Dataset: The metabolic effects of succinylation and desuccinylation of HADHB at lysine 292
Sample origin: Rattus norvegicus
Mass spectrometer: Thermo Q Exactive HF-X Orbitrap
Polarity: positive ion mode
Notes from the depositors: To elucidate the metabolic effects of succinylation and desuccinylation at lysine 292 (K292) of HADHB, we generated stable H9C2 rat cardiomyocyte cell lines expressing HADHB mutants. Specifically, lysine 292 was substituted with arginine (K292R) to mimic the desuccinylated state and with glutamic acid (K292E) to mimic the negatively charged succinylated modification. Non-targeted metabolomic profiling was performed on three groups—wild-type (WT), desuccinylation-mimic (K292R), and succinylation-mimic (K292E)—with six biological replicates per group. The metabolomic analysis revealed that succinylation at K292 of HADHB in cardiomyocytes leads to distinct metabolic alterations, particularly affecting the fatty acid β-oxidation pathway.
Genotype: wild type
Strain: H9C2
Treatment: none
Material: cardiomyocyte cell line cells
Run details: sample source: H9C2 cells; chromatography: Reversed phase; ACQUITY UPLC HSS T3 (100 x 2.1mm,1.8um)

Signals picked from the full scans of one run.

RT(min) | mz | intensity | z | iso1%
7.06 | 760.6690 | 2.0e6 | - | -
7.06 | 548.3708 | 1.9e6 | - | -
7.06 | 765.5571 | 1.4e6 | - | -
7.07 | 718.5837 | 1.1e7 | - | -
7.07 | 373.2973 | 4.2e6 | - | -
7.07 | 721.5496 | 3.9e6 | - | -
7.07 | 717.5903 | 3.7e6 | - | -
7.07 | 836.6165 | 3.6e6 | 1 | 52
7.07 | 414.3581 | 3.1e6 | - | -
7.07 | 781.5615 | 2.8e6 | - | -
7.07 | 427.3620 | 2.5e6 | - | -
7.07 | 242.2842 | 2.3e6 | - | -
7.07 | 526.5276 | 2.2e6 | - | -
7.07 | 84.6192 | 1.4e6 | - | -
7.07 | 81.3959 | 1.4e6 | - | -
7.08 | 280.2487 | 6.2e6 | - | -
7.08 | 690.5440 | 3.1e6 | - | -
7.08 | 813.6166 | 2.9e6 | 1 | 73
7.08 | 804.5509 | 1.8e6 | - | -
7.08 | 78.1735 | 1.4e6 | - | -
7.08 | 742.5758 | 1.2e6 | - | -
7.08 | 84.6218 | 1.0e6 | - | -
7.08 | 86.9504 | 9.1e5 | - | -
7.10 | 731.5987 | 7.6e6 | - | -
7.10 | 794.6120 | 4.0e6 | - | -
7.10 | 775.6046 | 3.6e6 | - | -
7.10 | 81.3931 | 1.9e6 | - | -
7.10 | 326.3775 | 1.3e6 | - | -
7.10 | 81.5048 | 1.2e6 | - | -
7.11 | 342.3368 | 3.5e6 | - | -
7.11 | 87.4010 | 1.1e6 | - | -
7.12 | 726.5485 | 1.7e6 | - | -
7.12 | 796.5995 | 1.6e6 | - | -
7.12 | 128.1433 | 1.5e6 | - | -
7.12 | 570.4229 | 1.3e6 | - | -
7.12 | 452.3130 | 1.1e6 | - | -
7.13 | 146.1172 | 7.0e6 | - | -
7.13 | 850.6097 | 5.0e6 | 1 | 36
7.13 | 754.5260 | 3.8e6 | 1 | 63
7.13 | 781.5493 | 3.6e6 | - | -
7.13 | 127.1232 | 2.8e6 | - | -
7.13 | 768.5790 | 2.5e6 | - | -
7.13 | 536.3715 | 1.4e6 | - | -
7.13 | 728.5177 | 1.3e6 | - | -
7.13 | 370.3677 | 1.1e6 | - | -
7.13 | 811.6655 | 9.8e5 | - | -
7.15 | 763.5469 | 7.0e6 | 1 | 57
7.15 | 948.7165 | 2.1e6 | 1 | 62
7.15 | 783.4888 | 1.5e6 | - | -
7.16 | 723.4856 | 4.3e6 | - | -
7.16 | 724.5314 | 3.5e6 | - | -
7.16 | 739.4591 | 2.5e6 | - | -
7.16 | 79.8353 | 1.0e6 | - | -
7.17 | 651.4106 | 8.7e6 | 1 | 31
7.17 | 679.4577 | 7.8e6 | 1 | 41
7.17 | 695.4306 | 5.1e6 | 1 | 33
7.17 | 854.5774 | 1.1e6 | - | -
7.17 | 157.6155 | 1.0e6 | - | -
7.18 | 607.3812 | 1.0e7 | 1 | 32
7.18 | 336.3114 | 7.9e6 | 1 | 22
7.18 | 351.3222 | 4.7e6 | - | -
7.18 | 410.3465 | 4.3e6 | 1 | 27
7.18 | 459.3276 | 2.6e6 | 1 | 26
7.18 | 288.1738 | 2.6e6 | - | -
7.18 | 904.6844 | 1.3e6 | - | -
7.18 | 146.6090 | 1.1e6 | - | -
7.18 | 658.5090 | 8.6e5 | - | -
7.20 | 454.3750 | 8.8e6 | 1 | 28
7.20 | 563.3524 | 5.8e6 | - | -
7.20 | 503.3526 | 5.2e6 | 1 | 35
7.20 | 316.2299 | 3.7e6 | 1 | 22
7.20 | 322.2952 | 3.6e6 | - | -
7.20 | 634.4534 | 3.4e6 | - | -
7.20 | 678.4763 | 2.9e6 | - | -
7.20 | 722.5064 | 2.3e6 | - | -
7.20 | 327.2494 | 2.2e6 | - | -
7.20 | 305.2675 | 2.1e6 | - | -
7.20 | 519.3285 | 2.1e6 | - | -
7.20 | 366.3192 | 2.0e6 | - | -
7.20 | 415.3032 | 1.7e6 | - | -
7.20 | 482.3235 | 1.7e6 | - | -
7.20 | 570.4603 | 1.3e6 | - | -
7.20 | 349.2954 | 1.2e6 | - | -
7.21 | 524.3684 | 3.3e6 | - | -
7.21 | 590.4262 | 2.7e6 | - | -
7.21 | 546.3975 | 2.1e6 | - | -
7.21 | 763.6028 | 1.4e6 | - | -
7.21 | 502.3728 | 1.1e6 | - | -
7.22 | 284.2940 | 2.3e6 | - | -
7.22 | 101.0713 | 2.1e6 | - | -
7.22 | 578.3956 | 1.1e6 | - | -
7.23 | 485.2887 | 5.6e6 | 1 | 30
7.23 | 502.3183 | 3.9e6 | - | -
7.23 | 530.3488 | 1.8e6 | - | -
7.23 | 588.3869 | 1.7e6 | - | -
7.23 | 888.6448 | 9.7e5 | - | -
7.23 | 551.3467 | 8.9e5 | - | -
7.25 | 523.2486 | 1.7e6 | - | -
7.25 | 720.5517 | 1.6e6 | - | -
7.25 | 621.4149 | 1.2e6 | - | -
7.25 | 594.3687 | 9.2e5 | - | -
7.25 | 507.2738 | 9.2e5 | - | -
7.26 | 417.3779 | 1.2e6 | - | -
7.27 | 707.5441 | 2.2e6 | - | -
7.27 | 440.2856 | 8.8e5 | - | -
7.28 | 806.5642 | 2.7e6 | - | -
7.30 | 766.5788 | 1.3e6 | 1 | 52
7.31 | 908.6550 | 2.2e6 | 1 | 55
7.31 | 952.6802 | 1.0e6 | 1 | 54
7.32 | 864.6279 | 5.0e6 | 1 | 48
7.32 | 869.5762 | 1.0e6 | 1 | 42
7.32 | 885.5533 | 8.6e5 | 1 | 36
7.33 | 820.6010 | 1.0e7 | 1 | 47
7.33 | 781.5233 | 3.7e6 | - | -
7.33 | 797.5061 | 3.2e6 | 1 | 39
7.33 | 825.5572 | 2.0e6 | 1 | 50
7.35 | 737.4980 | 6.8e6 | 1 | 40
7.35 | 753.4804 | 5.0e6 | - | -
7.35 | 754.4739 | 2.0e6 | 1 | 36
7.35 | 81.3926 | 1.0e6 | - | -
7.36 | 709.4489 | 7.1e6 | 1 | 39
7.36 | 358.3682 | 2.9e6 | 1 | 27
7.36 | 76.5005 | 1.4e6 | - | -
7.37 | 665.4206 | 8.5e6 | 1 | 37
7.37 | 672.5261 | 1.4e6 | 1 | 34
7.37 | 482.3236 | 1.4e6 | 1 | 29
7.39 | 628.5025 | 1.4e6 | 1 | 46
7.40 | 621.3983 | 8.8e6 | 1 | 32
7.40 | 539.4164 | 2.1e6 | - | -
7.40 | 428.3738 | 1.7e6 | 1 | 34
7.41 | 495.3875 | 3.7e6 | - | -
7.41 | 584.4762 | 1.7e6 | 1 | 47
7.41 | 380.3366 | 1.4e6 | 1 | 33
7.41 | 363.3094 | 1.0e6 | - | -
7.41 | 385.2923 | 8.5e5 | 1 | 30
7.42 | 429.3176 | 7.9e6 | 1 | 24
7.42 | 489.3170 | 7.7e6 | 1 | 25
7.42 | 451.3646 | 4.6e6 | 1 | 30
7.42 | 496.4214 | 3.0e6 | 1 | 30
7.42 | 540.4514 | 2.8e6 | 1 | 30
7.42 | 407.3379 | 2.6e6 | 1 | 21
7.42 | 482.4027 | 1.4e6 | 1 | 30
7.42 | 445.2889 | 1.4e6 | 1 | 29
7.42 | 452.3971 | 1.1e6 | 1 | 35
7.42 | 124.0868 | 1.1e6 | - | -
7.43 | 341.2649 | 1.3e6 | - | -
7.43 | 319.2854 | 9.8e5 | - | -
7.47 | 734.5713 | 3.2e6 | - | -
7.47 | 524.3688 | 1.6e6 | - | -
7.50 | 966.6915 | 9.4e5 | 1 | 39
7.51 | 922.6642 | 1.9e6 | 1 | 53
7.52 | 834.6073 | 7.0e6 | 1 | 50
7.52 | 878.6343 | 3.9e6 | 1 | 53
7.52 | 839.5715 | 2.0e6 | 1 | 47
7.52 | 855.5449 | 1.6e6 | 1 | 43
7.52 | 883.5891 | 9.1e5 | - | -
7.52 | 899.5646 | 8.6e5 | - | -
7.54 | 795.5380 | 3.9e6 | 1 | 39
7.54 | 811.5166 | 2.5e6 | 1 | 51
7.55 | 751.5177 | 6.9e6 | 1 | 35
7.55 | 767.4940 | 4.0e6 | - | -
7.55 | 768.4869 | 1.7e6 | 1 | 35
7.56 | 707.4940 | 8.6e6 | 1 | 40
7.56 | 723.4672 | 5.0e6 | 1 | 37
7.56 | 730.5672 | 8.8e5 | - | -
7.57 | 614.4810 | 1.0e7 | 1 | 33
7.57 | 663.4622 | 8.5e6 | 1 | 37
7.57 | 679.4395 | 4.6e6 | 1 | 30
7.59 | 526.4302 | 5.3e6 | 1 | 28
7.59 | 570.4593 | 5.2e6 | 1 | 33
7.59 | 619.4407 | 4.0e6 | 1 | 33
7.59 | 482.4032 | 3.5e6 | 1 | 33
7.59 | 438.3774 | 1.9e6 | 1 | 26
7.59 | 635.4161 | 1.8e6 | 1 | 43
7.59 | 575.4132 | 1.8e6 | 1 | 32
7.59 | 591.3850 | 1.1e6 | 1 | 39
7.59 | 547.3588 | 1.0e6 | 1 | 32
7.60 | 531.3855 | 1.8e6 | 1 | 32
7.61 | 83.0611 | 2.2e6 | - | -
7.62 | 487.3603 | 1.9e6 | 1 | 23
7.62 | 443.3358 | 1.6e6 | 1 | 27
7.64 | 649.4519 | 1.5e6 | 1 | 31
7.65 | 399.3082 | 9.0e5 | 1 | 19
7.66 | 473.3426 | 4.1e6 | 1 | 25
7.66 | 429.3177 | 1.4e6 | 1 | 29
7.66 | 562.3988 | 8.6e5 | 1 | 21
7.69 | 445.4073 | 2.5e6 | 1 | 30
7.69 | 355.2823 | 2.1e6 | 1 | 19
7.69 | 333.2993 | 1.5e6 | 1 | 20
7.69 | 350.3274 | 1.1e6 | - | -
7.70 | 83.0610 | 1.9e6 | 1 | 6
7.71 | 703.5766 | 3.3e6 | - | -
7.74 | 936.6770 | 1.9e6 | - | -
7.75 | 124.0869 | 9.1e6 | 1 | 7
7.75 | 892.6532 | 3.5e6 | 1 | 49
7.75 | 897.6128 | 1.3e6 | 1 | 51
7.75 | 913.5860 | 1.0e6 | 1 | 44
7.75 | 937.6918 | 1.0e6 | 1 | 28
7.76 | 869.5623 | 1.7e6 | 1 | 46
7.78 | 848.6284 | 6.2e6 | 1 | 45
7.78 | 853.5860 | 2.4e6 | 1 | 40
7.79 | 804.6012 | 1.1e7 | 1 | 45
7.79 | 809.5567 | 4.0e6 | - | -
7.79 | 825.5308 | 2.8e6 | 1 | 45
7.80 | 765.5340 | 5.9e6 | 1 | 37
7.80 | 781.5003 | 3.5e6 | 1 | 29
7.81 | 721.5071 | 6.2e6 | 1 | 41
7.81 | 737.4759 | 3.2e6 | 1 | 42
7.83 | 672.5246 | 5.4e6 | 1 | 40
7.83 | 677.4849 | 2.8e6 | 1 | 35
7.83 | 693.4550 | 1.3e6 | 1 | 37
7.84 | 702.5403 | 1.5e6 | - | -
7.84 | 628.5004 | 1.4e6 | 1 | 35
7.84 | 85.0765 | 9.4e5 | - | -
7.85 | 677.4765 | 2.3e6 | 1 | 43
7.87 | 584.4750 | 1.6e6 | 1 | 33
7.88 | 124.0868 | 1.1e7 | 1 | 7
7.88 | 540.4480 | 1.5e6 | 1 | 27
7.88 | 496.4185 | 1.1e6 | 1 | 32
7.89 | 589.4297 | 1.0e6 | 1 | 33
7.90 | 545.4049 | 1.4e6 | 1 | 40
7.90 | 457.3479 | 1.0e6 | 1 | 30
7.94 | 501.3768 | 1.9e6 | 1 | 28
8.02 | 113.0712 | 2.2e6 | - | -
8.02 | 950.6952 | 1.9e6 | 1 | 51
8.02 | 140.0820 | 1.5e6 | - | -
8.02 | 955.6540 | 1.0e6 | 1 | 49
8.02 | 125.0838 | 8.6e5 | - | -
8.03 | 906.6722 | 3.6e6 | 1 | 48
8.03 | 927.6015 | 1.3e6 | 1 | 48
8.04 | 911.6301 | 1.7e6 | 1 | 52
8.06 | 862.6520 | 6.4e6 | 1 | 51
8.06 | 867.5965 | 3.2e6 | 1 | 47
8.06 | 883.5742 | 2.1e6 | 1 | 47
8.07 | 818.6227 | 9.8e6 | 1 | 44
8.07 | 823.5732 | 5.0e6 | 1 | 48
8.07 | 839.5454 | 2.8e6 | 1 | 47
8.07 | 786.6047 | 2.4e6 | - | -
8.07 | 759.5771 | 8.5e5 | - | -
8.08 | 774.5954 | 1.0e7 | 1 | 40
8.08 | 779.5478 | 6.4e6 | 1 | 52
8.08 | 761.5823 | 2.7e6 | - | -
8.08 | 804.6200 | 8.5e5 | - | -
8.09 | 775.5922 | 3.8e6 | 1 | 30
8.09 | 140.0820 | 3.5e6 | - | -
8.09 | 113.0713 | 3.2e6 | - | -
8.09 | 795.5255 | 2.6e6 | 1 | 47
8.09 | 114.0664 | 8.4e5 | - | -
8.11 | 730.5713 | 4.0e6 | - | -
8.11 | 735.5186 | 2.8e6 | 1 | 41
8.11 | 731.5632 | 1.5e6 | - | -
8.11 | 751.4927 | 1.2e6 | 1 | 40
8.15 | 113.0711 | 1.1e7 | - | -
8.15 | 85.0402 | 8.2e6 | - | -
8.15 | 140.0819 | 7.6e6 | - | -
8.15 | 123.0800 | 5.1e6 | - | -
8.15 | 81.0452 | 4.6e6 | - | -
8.15 | 112.0506 | 3.5e6 | - | -
8.15 | 125.0838 | 3.1e6 | - | -
8.15 | 130.0499 | 2.9e6 | - | -
8.15 | 85.0765 | 2.5e6 | 1 | 5
8.15 | 150.1027 | 2.5e6 | - | -
8.15 | 88.0762 | 2.3e6 | - | -
8.15 | 163.0981 | 2.2e6 | - | -
8.15 | 167.0924 | 2.0e6 | - | -
8.15 | 99.0557 | 2.0e6 | - | -
8.15 | 84.0815 | 1.9e6 | - | -
8.15 | 114.0664 | 1.4e6 | - | -
8.15 | 95.0607 | 1.1e6 | - | -
8.15 | 84.0560 | 1.1e6 | - | -
8.15 | 122.0719 | 1.1e6 | - | -
8.15 | 116.0709 | 1.1e6 | - | -
8.15 | 369.3530 | 1.0e6 | - | -
8.15 | 80.0499 | 1.0e6 | - | -
8.15 | 110.0715 | 9.5e5 | - | -
8.27 | 124.0868 | 1.0e7 | 1 | 6
8.35 | 969.6662 | 9.0e5 | 1 | 54
8.36 | 964.7095 | 1.1e6 | 1 | 54
8.38 | 920.6811 | 2.1e6 | 1 | 53
8.38 | 925.6482 | 1.5e6 | 1 | 60
8.40 | 876.6655 | 3.5e6 | 1 | 50
8.40 | 881.6184 | 2.7e6 | 1 | 50
8.40 | 897.5965 | 1.3e6 | 1 | 55
8.42 | 832.6338 | 3.9e6 | 1 | 49
8.42 | 837.5904 | 3.6e6 | 1 | 45
8.42 | 853.5593 | 1.5e6 | 1 | 49
8.43 | 788.6118 | 3.1e6 | 1 | 42
8.43 | 793.5669 | 2.0e6 | 1 | 38
8.44 | 140.0818 | 9.0e6 | - | -
8.44 | 369.3523 | 7.2e6 | - | -
8.44 | 85.0402 | 6.6e6 | - | -
8.44 | 125.0838 | 4.3e6 | - | -
8.44 | 150.1026 | 3.6e6 | - | -
8.44 | 130.0498 | 3.4e6 | - | -
8.44 | 112.0509 | 3.3e6 | - | -
8.44 | 98.0717 | 2.5e6 | 1 | 4
8.44 | 179.0927 | 2.3e6 | - | -
8.44 | 88.0762 | 2.3e6 | - | -
8.44 | 114.0663 | 1.9e6 | - | -
8.44 | 167.0929 | 1.7e6 | - | -
8.44 | 163.1329 | 1.5e6 | - | -
8.44 | 122.0719 | 1.5e6 | - | -
8.44 | 114.0916 | 1.4e6 | - | -
8.44 | 95.0609 | 1.3e6 | - | -
8.44 | 85.0765 | 1.2e6 | - | -
8.44 | 284.2950 | 1.2e6 | - | -
8.44 | 663.4524 | 1.1e6 | 1 | 41
8.44 | 181.1086 | 9.8e5 | - | -
8.44 | 116.0709 | 9.1e5 | - | -
8.44 | 165.1137 | 8.6e5 | - | -
8.47 | 113.0711 | 8.6e6 | - | -
8.47 | 123.0800 | 6.4e6 | - | -
8.47 | 100.0635 | 6.0e6 | 1 | 4
8.47 | 81.0452 | 4.9e6 | - | -
8.47 | 163.0981 | 2.4e6 | - | -
8.47 | 99.0557 | 1.8e6 | - | -
8.47 | 149.0823 | 1.3e6 | - | -
8.47 | 84.0814 | 1.3e6 | - | -
8.47 | 84.0561 | 8.9e5 | - | -
8.54 | 786.5948 | 2.2e6 | - | -
8.57 | 760.5797 | 4.7e6 | 1 | 43
8.58 | 760.5896 | 4.7e6 | - | -
8.59 | 83.0610 | 1.1e6 | - | -
8.63 | 83.0610 | 2.5e6 | - | -
8.66 | 124.0868 | 9.8e6 | 1 | 6
8.66 | 413.2658 | 1.9e6 | 1 | 25
8.66 | 429.2406 | 1.3e6 | - | -
8.66 | 391.2849 | 8.7e5 | - | -
8.74 | 830.5683 | 8.1e6 | - | -
8.74 | 781.5478 | 7.9e6 | - | -
8.74 | 832.5763 | 7.6e6 | - | -
8.74 | 939.6518 | 7.1e6 | 1 | 49
8.74 | 97.0763 | 6.2e6 | - | -
8.74 | 934.7086 | 4.8e6 | - | -
8.74 | 798.5390 | 4.5e6 | - | -
8.74 | 740.5648 | 3.9e6 | - | -
8.74 | 101.0715 | 3.0e6 | - | -
8.74 | 111.0919 | 2.5e6 | - | -
8.74 | 85.0765 | 2.0e6 | - | -
8.74 | 87.0921 | 1.8e6 | - | -
8.74 | 112.0871 | 1.7e6 | - | -
8.75 | 806.5651 | 1.1e7 | 1 | 48
8.75 | 718.5799 | 7.5e6 | 1 | 39
8.75 | 768.5513 | 7.5e6 | 1 | 47
8.75 | 766.5758 | 7.5e6 | 1 | 42
8.75 | 120.9663 | 7.1e6 | - | -
8.75 | 772.5861 | 4.9e6 | 1 | 45
8.75 | 834.5917 | 4.5e6 | 1 | 43
8.75 | 794.5650 | 4.1e6 | - | -
8.75 | 79.9902 | 3.4e6 | - | -
8.75 | 744.5918 | 2.9e6 | - | -
8.75 | 729.5847 | 2.8e6 | - | -
8.75 | 742.5321 | 2.5e6 | - | -
8.75 | 716.5613 | 2.4e6 | - | -
8.75 | 836.6132 | 2.4e6 | - | -
8.75 | 102.1280 | 2.2e6 | - | -
8.75 | 775.6105 | 1.8e6 | - | -
8.75 | 86.9501 | 1.6e6 | - | -
8.76 | 706.5332 | 1.1e7 | 1 | 39
8.76 | 237.9779 | 1.0e7 | - | -
8.76 | 280.9548 | 6.0e6 | - | -
8.76 | 114.5584 | 4.8e6 | - | -
8.76 | 429.2409 | 4.8e6 | - | -
8.76 | 720.5516 | 4.7e6 | 1 | 45
8.76 | 774.5351 | 4.3e6 | - | -
8.76 | 689.5606 | 3.9e6 | - | -
8.76 | 195.0311 | 3.7e6 | - | -
8.76 | 185.0216 | 3.7e6 | - | -
8.76 | 239.9780 | 3.0e6 | - | -
8.76 | 663.4530 | 2.8e6 | - | -
8.76 | 242.0231 | 2.5e6 | - | -
8.76 | 763.5940 | 2.5e6 | - | -
8.76 | 777.5657 | 2.1e6 | - | -
8.76 | 738.5417 | 2.0e6 | - | -
8.76 | 270.2788 | 1.9e6 | - | -
8.76 | 78.1735 | 1.9e6 | - | -
8.76 | 84.5077 | 1.8e6 | - | -
8.76 | 796.5872 | 1.5e6 | - | -
8.77 | 153.9930 | 1.1e7 | - | -
8.77 | 99.5126 | 1.1e7 | - | -
8.77 | 399.7660 | 1.1e7 | 2 | 64
8.77 | 98.0139 | 1.1e7 | - | -
8.77 | 123.0489 | 1.1e7 | - | -
8.77 | 104.0306 | 1.1e7 | - | -
8.77 | 133.5303 | 1.0e7 | - | -
8.77 | 118.0472 | 9.7e6 | - | -
8.77 | 130.5332 | 9.3e6 | - | -
8.77 | 198.0169 | 9.0e6 | - | -
8.77 | 526.3160 | 8.9e6 | - | -
8.77 | 183.0102 | 8.7e6 | - | -
8.77 | 184.0729 | 8.6e6 | - | -
8.77 | 157.9881 | 7.9e6 | - | -
8.77 | 121.0236 | 7.9e6 | - | -
8.77 | 401.7656 | 7.6e6 | 2 | 46
8.77 | 154.0051 | 7.1e6 | - | -
8.77 | 207.0171 | 6.9e6 | - | -
8.77 | 140.9854 | 6.4e6 | - | -
8.77 | 164.0666 | 6.2e6 | - | -
8.77 | 180.0447 | 5.9e6 | - | -
8.77 | 391.7777 | 5.8e6 | - | -
